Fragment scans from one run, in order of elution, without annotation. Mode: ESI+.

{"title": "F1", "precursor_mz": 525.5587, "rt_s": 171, "ms2": {"497.752": 529, "343.096": 891, "341.790": 509, "327.086": 539, "285.126": 441, "281.130": 607, "268.075": 706, "267.128": 588, "253.108": 421, "250.063": 607, "239.082": 461, "221.113": 529, "219.101": 999, "201.091": 725, "189.084": 431, "181.050": 421, "179.127": 539, "179.072": 421, "154.089": 421, "151.039": 431, "137.062": 519, "123.040": 470}}

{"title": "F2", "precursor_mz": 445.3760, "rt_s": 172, "ms2": {"443.120": 565, "432.975": 478, "425.341": 550, "411.240": 507, "407.063": 724, "401.155": 449, "371.078": 999, "371.012": 666, "356.997": 449, "353.872": 492, "351.123": 956, "342.651": 739, "328.931": 680, "317.094": 478, "296.222": 492, "284.152": 536, "272.948": 579, "268.101": 608, "267.079": 608, "263.129": 739, "247.136": 492, "215.064": 594}}

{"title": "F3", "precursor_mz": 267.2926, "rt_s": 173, "ms2": {"265.135": 999, "265.104": 823, "258.081": 405, "249.143": 331, "247.164": 270, "245.063": 358, "234.051": 398, "221.038": 391, "220.068": 398, "195.112": 270, "192.108": 304, "189.166": 317, "187.070": 277, "180.801": 263, "164.063": 344, "153.201": 304, "141.087": 270, "139.069": 290, "136.088": 297, "131.082": 351, "108.067": 256, "95.089": 432}}

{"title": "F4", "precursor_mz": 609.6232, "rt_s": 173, "ms2": {"607.237": 615, "606.831": 722, "599.257": 861, "590.347": 845, "479.068": 676, "475.135": 615, "460.780": 768, "407.031": 753, "405.940": 737, "387.089": 661, "341.183": 676, "333.062": 599, "309.165": 615, "304.096": 646, "303.035": 569, "280.988": 615, "277.076": 646, "261.136": 737, "219.104": 999, "208.023": 692, "197.940": 692, "137.053": 768}}

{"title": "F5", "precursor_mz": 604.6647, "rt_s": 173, "ms2": {"591.358": 551, "591.150": 474, "588.323": 999, "587.366": 641, "587.328": 897, "577.122": 589, "573.152": 474, "547.298": 538, "536.634": 525, "432.052": 769, "411.099": 769, "343.101": 474, "335.080": 538, "332.172": 538, "299.082": 525, "287.146": 666, "268.271": 577, "181.045": 525, "137.056": 564, "134.083": 589, "132.079": 474, "102.053": 551}}

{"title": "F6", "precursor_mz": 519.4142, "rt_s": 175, "ms2": {"501.189": 723, "499.178": 741, "435.089": 741, "425.320": 758, "419.045": 637, "388.181": 568, "384.688": 999, "379.151": 586, "372.075": 586, "371.097": 741, "334.978": 637, "325.052": 706, "302.200": 689, "266.978": 603, "265.991": 758, "265.096": 827, "239.100": 706, "219.107": 758, "181.039": 672, "174.035": 637, "173.023": 775, "97.078": 603}}

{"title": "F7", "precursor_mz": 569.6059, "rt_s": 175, "ms2": {"555.080": 734, "546.279": 999, "523.163": 718, "514.164": 718, "478.158": 702, "417.108": 609, "406.003": 687, "380.978": 687, "367.171": 609, "361.254": 749, "343.174": 671, "339.106": 624, "312.129": 655, "307.146": 874, "262.998": 655, "251.159": 796, "250.113": 655, "226.188": 655, "205.049": 624, "199.059": 734, "181.050": 781, "131.054": 858}}

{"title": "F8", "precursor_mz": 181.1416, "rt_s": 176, "ms2": {"163.048": 867, "151.044": 794, "147.835": 750, "147.081": 647, "141.966": 882, "140.948": 573, "140.105": 588, "129.051": 647, "123.006": 779, "120.030": 544, "119.082": 132, "110.035": 735, "108.016": 999, "97.968": 647, "95.976": 323}}

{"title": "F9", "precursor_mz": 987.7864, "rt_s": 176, "ms2": {"888.887": 97, "667.339": 61, "606.234": 77, "563.188": 81, "558.099": 72, "507.140": 120, "506.135": 389, "505.129": 999, "489.134": 95, "466.096": 70, "418.357": 63, "367.415": 80, "344.106": 61, "343.098": 127, "333.040": 61, "307.175": 73, "303.070": 73, "233.093": 83, "193.080": 73, "185.089": 70, "181.049": 73, "162.025": 61}}

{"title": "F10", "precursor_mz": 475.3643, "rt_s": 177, "ms2": {"473.196": 983, "431.143": 677, "425.099": 629, "417.117": 999, "387.665": 951, "373.704": 644, "366.218": 661, "353.151": 580, "323.086": 709, "313.114": 741, "297.144": 757, "294.188": 741, "283.030": 580, "279.067": 757, "260.188": 644, "225.008": 596, "213.033": 644, "210.961": 644, "202.055": 596, "165.092": 661, "151.058": 677, "99.050": 661}}

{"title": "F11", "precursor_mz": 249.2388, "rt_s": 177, "ms2": {"247.111": 519, "233.075": 999, "231.117": 636, "231.035": 532, "225.883": 441, "205.030": 480, "204.079": 558, "203.077": 545, "189.084": 506, "185.056": 571, "178.085": 506, "171.045": 571, "162.033": 493, "159.076": 467, "158.970": 454, "145.071": 506, "144.963": 571, "141.068": 752, "137.025": 623, "129.074": 649, "119.086": 662, "115.050": 597}}

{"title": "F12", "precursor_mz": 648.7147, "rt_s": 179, "ms2": {"646.860": 379, "643.383": 462, "631.358": 999, "631.151": 401, "619.286": 303, "599.233": 325, "526.304": 280, "457.923": 386, "409.029": 379, "403.170": 280, "367.167": 500, "343.012": 295, "327.129": 318, "295.056": 295, "260.818": 379, "231.089": 295, "199.056": 363, "190.949": 340, "183.983": 379, "181.047": 356, "177.115": 280, "123.066": 401}}

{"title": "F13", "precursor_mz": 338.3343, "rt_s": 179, "ms2": {"331.180": 599, "327.162": 700, "314.005": 466, "301.074": 616, "297.038": 566, "293.186": 683, "292.083": 566, "288.091": 999, "261.136": 549, "257.011": 317, "244.998": 916, "226.988": 633, "225.115": 883, "210.903": 800, "190.051": 616, "189.125": 616, "175.042": 733, "173.094": 899, "158.898": 383}}

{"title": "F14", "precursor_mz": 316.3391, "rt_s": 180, "ms2": {"308.176": 981, "305.086": 947, "299.175": 771, "299.144": 771, "296.130": 894, "284.062": 894, "279.142": 841, "277.100": 911, "270.119": 754, "266.040": 999, "260.115": 754, "257.975": 719, "248.988": 736, "236.989": 754, "229.013": 789, "197.110": 894, "195.070": 771, "192.006": 964, "181.042": 719, "163.149": 981, "111.079": 894, "102.055": 911}}

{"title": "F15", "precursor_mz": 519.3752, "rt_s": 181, "ms2": {"517.328": 666, "517.169": 592, "495.748": 518, "493.168": 814, "489.481": 925, "456.898": 721, "432.007": 999, "415.100": 814, "414.455": 592, "404.166": 869, "401.108": 888, "354.978": 740, "277.027": 703, "268.160": 721, "267.158": 999, "240.077": 758, "239.797": 721, "211.164": 592, "210.072": 758, "207.026": 981, "179.037": 962, "140.120": 555}}

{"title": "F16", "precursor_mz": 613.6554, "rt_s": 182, "ms2": {"611.254": 999, "608.068": 690, "603.704": 909, "522.227": 636, "483.206": 854, "417.166": 654, "406.145": 763, "369.225": 745, "362.099": 727, "357.141": 872, "357.107": 672, "340.423": 618, "324.375": 781, "300.160": 763, "280.002": 654, "256.845": 654, "253.074": 709, "237.930": 817, "200.133": 817, "200.097": 945, "163.083": 636, "151.036": 763}}

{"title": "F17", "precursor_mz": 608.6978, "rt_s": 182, "ms2": {"599.965": 999, "591.365": 984, "537.174": 765, "499.179": 812, "489.979": 655, "476.307": 687, "473.835": 655, "471.317": 609, "465.255": 828, "421.162": 578, "421.097": 734, "403.015": 578, "398.247": 640, "369.218": 952, "364.127": 702, "309.190": 671, "287.153": 609, "267.156": 765, "258.849": 702, "221.127": 655, "201.094": 640, "195.110": 624}}

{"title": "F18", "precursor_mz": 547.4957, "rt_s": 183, "ms2": {"544.203": 754, "541.935": 773, "499.103": 679, "486.106": 717, "459.044": 886, "389.179": 830, "381.103": 811, "357.092": 868, "328.059": 999, "326.892": 773, "311.967": 792, "285.129": 754, "282.177": 660, "267.160": 792, "242.101": 905, "232.950": 999, "209.118": 849, "181.042": 868, "148.048": 773, "145.121": 792, "133.065": 698, "121.044": 792}}

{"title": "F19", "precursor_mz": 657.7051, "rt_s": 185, "ms2": {"654.835": 849, "647.610": 733, "601.213": 716, "594.135": 999, "535.119": 716, "525.114": 799, "502.581": 932, "492.934": 799, "464.448": 783, "413.180": 733, "412.086": 849, "319.018": 866, "300.067": 832, "284.002": 733, "267.184": 699, "267.151": 783, "265.077": 699, "262.330": 750, "253.144": 899, "227.072": 766, "181.054": 899, "175.037": 916}}

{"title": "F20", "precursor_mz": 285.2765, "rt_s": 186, "ms2": {"285.279": 999, "283.153": 320, "269.262": 270, "256.112": 610, "249.107": 300, "243.219": 260, "240.981": 460, "234.130": 330, "228.236": 420, "227.009": 260, "223.131": 450, "209.775": 180, "209.072": 430, "199.059": 510, "193.141": 150, "192.967": 260, "181.192": 430, "153.097": 490, "149.098": 490, "149.018": 540, "103.073": 440}}

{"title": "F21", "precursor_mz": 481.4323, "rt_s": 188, "ms2": {"462.074": 461, "451.168": 527, "433.163": 516, "432.122": 582, "422.158": 472, "421.174": 516, "420.847": 494, "339.109": 615, "321.107": 450, "316.124": 450, "309.161": 538, "297.109": 845, "285.112": 955, "225.106": 582, "223.062": 483, "212.076": 538, "178.130": 582, "161.062": 472, "143.046": 505, "138.066": 538, "137.058": 999, "132.102": 472}}

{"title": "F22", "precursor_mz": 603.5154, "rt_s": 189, "ms2": {"544.508": 656, "525.204": 686, "519.664": 715, "519.163": 671, "508.144": 745, "486.088": 686, "467.691": 760, "425.106": 626, "404.145": 924, "401.466": 626, "354.074": 656, "333.120": 656, "305.127": 731, "285.072": 626, "283.204": 775, "248.066": 731, "197.082": 999, "181.042": 686, "161.092": 686, "147.040": 656, "130.879": 820, "119.058": 641}}

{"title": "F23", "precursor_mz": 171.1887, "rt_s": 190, "ms2": {"151.004": 246, "143.103": 262, "139.010": 325, "135.079": 254, "131.999": 309, "128.983": 246, "128.004": 325, "127.052": 341, "126.102": 349, "125.126": 428, "125.097": 999, "117.069": 396, "111.077": 285, "107.083": 404, "100.997": 182, "100.127": 293, "97.102": 325}}

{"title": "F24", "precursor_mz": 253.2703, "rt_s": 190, "ms2": {"251.178": 462, "251.125": 999, "239.270": 75, "238.169": 462, "237.151": 562, "235.154": 287, "227.051": 537, "220.216": 425, "217.083": 600, "211.074": 350, "208.082": 562, "207.914": 412, "207.092": 462, "172.080": 350, "169.120": 574, "169.052": 724, "161.092": 537, "154.803": 337, "153.085": 475, "125.097": 475, "123.122": 425}}

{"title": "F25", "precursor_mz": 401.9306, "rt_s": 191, "ms2": {"400.120": 123, "399.463": 131, "399.220": 208, "394.705": 123, "394.205": 154, "393.707": 136, "393.212": 121, "390.732": 223, "384.174": 128, "382.717": 123, "382.207": 121, "380.191": 126, "349.174": 126, "296.153": 216, "274.130": 131, "235.084": 136, "212.096": 231, "211.093": 999, "187.075": 126, "169.065": 126, "167.066": 146, "129.089": 126}}

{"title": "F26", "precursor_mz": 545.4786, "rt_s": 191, "ms2": {"543.200": 648, "543.168": 796, "535.801": 777, "535.690": 943, "415.018": 869, "383.192": 777, "359.144": 851, "355.210": 703, "355.165": 722, "354.153": 851, "341.183": 722, "337.057": 703, "322.982": 832, "321.115": 777, "307.143": 703, "268.154": 759, "223.096": 999, "221.152": 796, "219.924": 999, "214.140": 648, "205.161": 684, "151.048": 759}}

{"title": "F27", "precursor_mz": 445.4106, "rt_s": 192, "ms2": {"443.160": 740, "435.721": 827, "429.171": 620, "427.268": 809, "409.282": 758, "378.710": 999, "363.300": 620, "354.030": 809, "349.183": 603, "335.106": 706, "321.079": 964, "269.175": 672, "264.077": 585, "231.165": 654, "229.091": 654, "227.105": 689, "220.107": 740, "189.056": 585, "165.054": 723, "131.046": 672, "123.044": 620, "109.062": 672}}

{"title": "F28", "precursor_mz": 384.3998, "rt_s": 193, "ms2": {"382.182": 999, "382.145": 540, "374.405": 520, "374.228": 469, "373.707": 540, "373.212": 500, "369.140": 520, "359.136": 459, "357.095": 469, "328.098": 561, "323.104": 734, "313.220": 591, "268.992": 520, "268.001": 490, "265.106": 490, "235.093": 704, "229.130": 469, "222.784": 438, "210.112": 449, "194.063": 479, "135.076": 500, "121.064": 490}}

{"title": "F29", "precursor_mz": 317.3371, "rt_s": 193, "ms2": {"315.209": 262, "314.298": 298, "283.154": 290, "281.149": 269, "263.137": 255, "259.085": 298, "255.090": 369, "255.034": 255, "231.271": 326, "210.109": 347, "192.114": 326, "187.109": 390, "163.114": 305, "156.056": 376, "148.921": 241, "133.062": 411, "132.015": 241, "131.046": 269, "122.064": 312, "108.050": 666, "107.049": 999, "106.072": 369}}

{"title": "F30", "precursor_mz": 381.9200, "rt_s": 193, "ms2": {"380.226": 467, "379.124": 445, "374.717": 532, "373.726": 977, "373.701": 576, "373.213": 999, "370.748": 456, "369.099": 554, "363.163": 500, "331.111": 727, "323.186": 489, "323.104": 467, "321.140": 608, "305.141": 489, "305.103": 554, "243.120": 510, "197.046": 445, "191.001": 576, "187.043": 489, "157.851": 739, "151.073": 456, "150.067": 445}}

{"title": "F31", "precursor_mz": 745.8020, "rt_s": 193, "ms2": {"675.402": 657, "637.386": 588, "637.311": 671, "618.821": 999, "602.052": 493, "519.293": 766, "492.236": 602, "475.781": 698, "464.229": 493, "456.013": 588, "437.746": 684, "405.884": 506, "403.238": 616, "399.201": 725, "391.982": 561, "389.198": 657, "381.196": 629, "365.153": 547, "351.127": 575, "342.953": 712, "313.103": 561, "240.068": 602}}

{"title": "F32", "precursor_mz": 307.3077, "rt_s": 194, "ms2": {"305.197": 571, "305.133": 731, "302.854": 107, "302.083": 892, "289.138": 339, "271.088": 606, "270.030": 910, "261.107": 999, "245.001": 678, "242.076": 838, "239.107": 749, "237.068": 785, "227.141": 820, "169.099": 678, "163.106": 642, "162.180": 392, "132.961": 642, "123.042": 321, "107.054": 695, "99.975": 660}}

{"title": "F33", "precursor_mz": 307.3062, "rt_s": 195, "ms2": {"305.200": 999, "305.141": 491, "291.101": 770, "291.023": 377, "289.138": 606, "275.155": 377, "272.876": 884, "271.186": 671, "264.067": 606, "260.124": 655, "251.169": 671, "245.091": 721, "231.180": 721, "226.065": 606, "220.009": 639, "219.034": 753, "210.069": 933, "205.126": 524, "201.007": 655, "174.080": 409, "129.843": 442, "128.047": 688}}

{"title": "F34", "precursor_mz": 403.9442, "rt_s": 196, "ms2": {"402.232": 410, "395.781": 316, "395.723": 539, "395.222": 999, "392.739": 374, "386.819": 331, "384.743": 338, "384.238": 439, "373.712": 352, "373.101": 367, "346.107": 295, "345.061": 381, "342.191": 280, "310.083": 302, "306.993": 273, "291.087": 302, "266.092": 316, "254.141": 424, "226.970": 352, "197.104": 410, "124.084": 496, "106.086": 323}}

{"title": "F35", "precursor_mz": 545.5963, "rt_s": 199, "ms2": {"542.829": 342, "542.509": 288, "528.187": 449, "527.171": 570, "512.212": 369, "506.312": 322, "501.283": 315, "498.494": 342, "486.492": 295, "483.241": 355, "427.243": 282, "343.098": 999, "326.036": 349, "301.122": 282, "294.089": 282, "275.106": 315, "221.035": 288, "203.783": 329, "181.056": 597, "177.112": 309, "165.087": 496, "159.076": 275}}

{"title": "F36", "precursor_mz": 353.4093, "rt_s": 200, "ms2": {"351.287": 291, "351.218": 999, "351.175": 941, "335.212": 266, "334.196": 158, "321.022": 350, "316.149": 341, "294.141": 350, "293.305": 383, "293.135": 425, "292.069": 375, "291.026": 250, "281.059": 441, "274.061": 375, "272.935": 300, "237.071": 358, "195.101": 341, "192.125": 275, "174.987": 408, "137.060": 441}}

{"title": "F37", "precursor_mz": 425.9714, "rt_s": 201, "ms2": {"424.228": 524, "424.187": 694, "423.234": 999, "417.738": 597, "417.243": 962, "406.263": 694, "406.239": 719, "401.163": 597, "383.135": 500, "382.024": 646, "313.093": 500, "310.114": 512, "277.116": 682, "276.193": 682, "276.143": 573, "273.115": 621, "216.122": 512, "210.112": 633, "206.028": 536, "195.096": 597, "142.100": 658, "133.088": 621}}

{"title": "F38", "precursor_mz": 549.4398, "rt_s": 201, "ms2": {"540.037": 792, "532.847": 827, "532.039": 930, "523.942": 878, "519.515": 775, "511.195": 947, "495.544": 792, "489.974": 878, "456.548": 809, "438.187": 930, "437.026": 999, "397.283": 878, "380.210": 775, "344.152": 878, "313.864": 775, "307.153": 792, "294.710": 930, "291.189": 792, "250.992": 895, "205.066": 758, "148.077": 964, "91.050": 913}}

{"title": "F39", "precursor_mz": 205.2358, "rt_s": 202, "ms2": {"188.840": 434, "179.122": 311, "178.116": 999, "177.077": 319, "170.938": 377, "153.058": 352, "148.002": 459, "126.033": 303}}

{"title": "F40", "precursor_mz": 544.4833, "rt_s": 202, "ms2": {"509.316": 387, "503.794": 369, "498.160": 477, "496.182": 495, "480.493": 360, "457.139": 423, "429.244": 387, "392.199": 360, "355.210": 504, "343.105": 477, "333.181": 522, "297.106": 459, "293.015": 432, "234.084": 396, "233.075": 360, "228.086": 405, "192.078": 351, "182.058": 459, "181.050": 999, "180.077": 360, "157.082": 459, "116.042": 378}}

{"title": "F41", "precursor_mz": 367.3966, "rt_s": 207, "ms2": {"365.220": 315, "365.189": 999, "333.145": 477, "327.043": 468, "309.184": 351, "303.108": 387, "273.972": 333, "273.103": 405, "254.824": 495, "252.144": 351, "251.134": 351, "249.132": 414, "249.104": 324, "243.015": 522, "234.194": 414, "211.068": 387, "210.124": 387, "194.201": 414, "183.074": 342, "175.124": 396, "163.076": 441, "115.033": 369}}

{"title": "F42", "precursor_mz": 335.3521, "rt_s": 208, "ms2": {"333.163": 880, "333.134": 626, "326.086": 745, "321.075": 559, "317.133": 626, "297.151": 728, "292.981": 694, "292.219": 812, "279.173": 694, "272.275": 847, "260.159": 542, "248.063": 542, "230.044": 609, "226.796": 880, "221.138": 762, "221.079": 626, "200.147": 999, "197.130": 643, "195.093": 796, "167.069": 677, "121.899": 542, "82.881": 592}}

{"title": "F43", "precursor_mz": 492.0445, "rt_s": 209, "ms2": {"490.309": 844, "490.190": 792, "488.588": 792, "483.267": 706, "482.301": 965, "481.340": 741, "477.680": 827, "472.281": 723, "455.100": 775, "452.925": 706, "447.151": 809, "445.142": 999, "399.161": 723, "378.052": 775, "331.180": 706, "305.103": 913, "267.148": 723, "221.129": 982, "205.087": 862, "199.118": 792, "188.103": 879, "177.111": 792}}

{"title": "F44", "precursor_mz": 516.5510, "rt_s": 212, "ms2": {"510.613": 999, "508.957": 610, "506.290": 505, "505.789": 484, "479.901": 589, "473.774": 558, "463.788": 558, "445.465": 494, "400.136": 515, "398.247": 558, "375.727": 536, "278.104": 547, "275.106": 558, "267.089": 558, "266.167": 663, "265.161": 673, "259.098": 484, "243.152": 579, "219.110": 526, "211.166": 536, "199.073": 547, "187.073": 484}}

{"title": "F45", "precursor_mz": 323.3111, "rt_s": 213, "ms2": {"321.247": 485, "309.102": 500, "305.176": 544, "301.730": 588, "285.281": 999, "283.074": 617, "275.165": 470, "265.132": 720, "263.130": 602, "251.115": 661, "249.183": 397, "237.151": 617, "225.793": 456, "223.093": 676, "213.053": 588, "205.851": 220, "188.876": 441, "187.073": 911, "135.041": 691, "131.077": 602}}

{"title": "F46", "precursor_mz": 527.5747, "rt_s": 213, "ms2": {"525.836": 999, "525.697": 666, "525.328": 616, "524.820": 530, "523.615": 580, "516.807": 616, "508.917": 653, "508.607": 839, "471.732": 542, "471.654": 653, "439.684": 653, "428.767": 715, "343.097": 518, "301.119": 530, "285.039": 616, "279.054": 567, "265.164": 592, "254.151": 518, "245.141": 616, "162.043": 666, "151.092": 555, "79.912": 580}}

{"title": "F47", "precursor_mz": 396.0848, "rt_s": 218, "ms2": {"393.173": 718, "381.305": 753, "379.245": 648, "377.217": 631, "377.190": 911, "372.102": 683, "368.144": 718, "337.145": 841, "304.106": 631, "292.260": 631, "281.172": 753, "277.713": 631, "262.144": 631, "241.108": 648, "189.010": 648, "181.045": 771, "177.117": 981, "165.135": 911, "153.092": 806, "137.059": 981, "132.986": 613, "113.862": 999}}

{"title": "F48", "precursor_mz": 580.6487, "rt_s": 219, "ms2": {"577.802": 515, "576.253": 484, "575.666": 556, "571.325": 474, "567.944": 515, "553.671": 546, "551.019": 443, "541.018": 433, "538.323": 443, "495.650": 525, "418.178": 700, "408.035": 433, "369.149": 669, "369.118": 474, "349.005": 453, "303.018": 453, "248.973": 443, "234.066": 463, "221.141": 999, "208.064": 453, "177.115": 484, "155.091": 463}}

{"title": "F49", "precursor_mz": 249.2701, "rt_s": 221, "ms2": {"228.095": 942, "227.117": 788, "208.044": 999, "195.043": 673, "193.111": 749, "164.915": 327}}

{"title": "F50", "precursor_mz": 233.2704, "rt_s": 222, "ms2": {"231.219": 409, "231.162": 863, "231.132": 500, "231.053": 394, "217.083": 394, "207.044": 681, "195.095": 999, "189.900": 605, "187.124": 515, "143.994": 696}}

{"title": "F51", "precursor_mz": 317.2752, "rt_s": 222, "ms2": {"315.224": 999, "315.177": 468, "315.092": 683, "315.000": 480, "300.960": 506, "300.132": 670, "300.049": 531, "277.212": 430, "275.063": 468, "274.068": 658, "259.076": 468, "251.087": 772, "225.076": 455, "201.009": 443, "196.011": 544, "193.094": 569, "191.100": 519, "181.047": 405, "179.143": 468, "153.016": 443, "107.043": 557, "95.085": 645}}

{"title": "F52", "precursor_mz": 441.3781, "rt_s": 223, "ms2": {"439.244": 652, "422.236": 722, "421.157": 708, "400.250": 749, "388.307": 819, "385.176": 791, "339.113": 569, "336.031": 611, "328.101": 611, "324.231": 555, "295.192": 597, "291.118": 625, "261.718": 583, "243.080": 611, "221.126": 999, "212.922": 625, "210.152": 749, "185.048": 652, "177.109": 597, "153.050": 722, "121.956": 639, "121.105": 625}}

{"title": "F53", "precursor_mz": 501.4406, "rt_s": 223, "ms2": {"499.258": 64, "499.209": 60, "490.286": 76, "482.178": 67, "474.926": 57, "450.286": 64, "444.328": 66, "444.159": 75, "443.151": 118, "442.232": 76, "442.151": 298, "441.150": 999, "368.056": 55, "339.142": 67, "323.118": 57, "296.102": 70, "277.086": 55, "261.161": 60, "170.109": 60, "166.791": 88, "157.129": 76, "155.128": 79}}

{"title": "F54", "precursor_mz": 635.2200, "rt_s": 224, "ms2": {"633.178": 915, "632.127": 591, "613.387": 760, "567.492": 647, "530.122": 535, "472.298": 619, "467.148": 999, "417.169": 675, "416.154": 535, "365.126": 690, "360.117": 619, "317.126": 633, "285.163": 577, "279.915": 535, "252.024": 675, "221.108": 661, "205.075": 535, "203.071": 549, "181.050": 591, "167.069": 647, "137.058": 563, "124.079": 858}}

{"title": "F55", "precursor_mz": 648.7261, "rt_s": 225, "ms2": {"646.202": 561, "645.833": 505, "612.658": 730, "589.115": 651, "588.700": 527, "563.012": 505, "559.152": 561, "551.126": 572, "510.178": 505, "488.587": 539, "431.139": 505, "385.188": 494, "378.172": 483, "344.185": 662, "339.164": 505, "337.133": 999, "337.097": 797, "335.171": 494, "302.149": 483, "268.091": 539, "217.094": 584, "102.061": 584}}

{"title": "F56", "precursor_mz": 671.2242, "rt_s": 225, "ms2": {"669.403": 896, "668.896": 999, "668.394": 731, "668.259": 515, "667.903": 412, "660.402": 484, "655.308": 453, "648.708": 453, "637.360": 474, "439.245": 422, "400.203": 587, "379.202": 463, "364.146": 432, "337.141": 432, "331.687": 484, "261.149": 412, "255.174": 494, "254.145": 453, "252.188": 453, "252.128": 515, "249.097": 401, "144.073": 587}}

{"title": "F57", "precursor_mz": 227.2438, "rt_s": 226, "ms2": {"222.864": 212, "220.083": 555, "212.127": 293, "210.134": 626, "209.117": 999, "198.128": 504, "191.150": 424, "188.081": 373, "186.954": 474, "181.125": 525, "164.114": 444, "163.142": 353, "153.087": 383, "135.134": 81, "128.119": 313, "125.059": 454, "117.075": 121, "117.013": 323}}

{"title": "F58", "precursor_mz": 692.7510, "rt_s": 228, "ms2": {"690.914": 999, "690.445": 705, "689.918": 729, "686.211": 564, "665.135": 635, "660.146": 670, "656.197": 564, "647.128": 635, "574.329": 635, "551.168": 552, "481.266": 552, "402.990": 693, "369.137": 552, "366.028": 517, "273.037": 576, "243.133": 541, "221.131": 529, "209.078": 529, "197.085": 635, "165.064": 623, "155.098": 752, "85.034": 729}}

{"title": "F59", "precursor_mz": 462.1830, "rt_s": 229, "ms2": {"447.279": 371, "399.145": 419, "370.947": 344, "305.134": 344, "297.192": 364, "270.125": 344, "266.163": 364, "265.162": 459, "243.148": 628, "239.119": 425, "230.140": 358, "221.138": 385, "199.119": 999, "195.129": 466, "188.105": 338, "178.113": 344, "177.110": 716, "164.101": 324, "155.840": 351, "133.081": 635, "124.077": 324, "123.044": 331}}

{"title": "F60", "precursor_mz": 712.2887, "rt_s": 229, "ms2": {"709.979": 999, "709.369": 868, "686.050": 655, "676.209": 688, "639.120": 688, "586.163": 655, "552.786": 639, "509.280": 688, "459.290": 802, "379.151": 639, "357.159": 835, "355.139": 819, "319.107": 737, "284.139": 704, "283.087": 590, "243.151": 720, "225.118": 704, "199.084": 639, "161.117": 606, "144.076": 835, "134.997": 688, "133.083": 688}}

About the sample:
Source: Homo sapiens
Acquired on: maXis
Clinical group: healthy
Method: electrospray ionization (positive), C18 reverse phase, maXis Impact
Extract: ethanol-water (1:1)
Material: skin swab
Dataset: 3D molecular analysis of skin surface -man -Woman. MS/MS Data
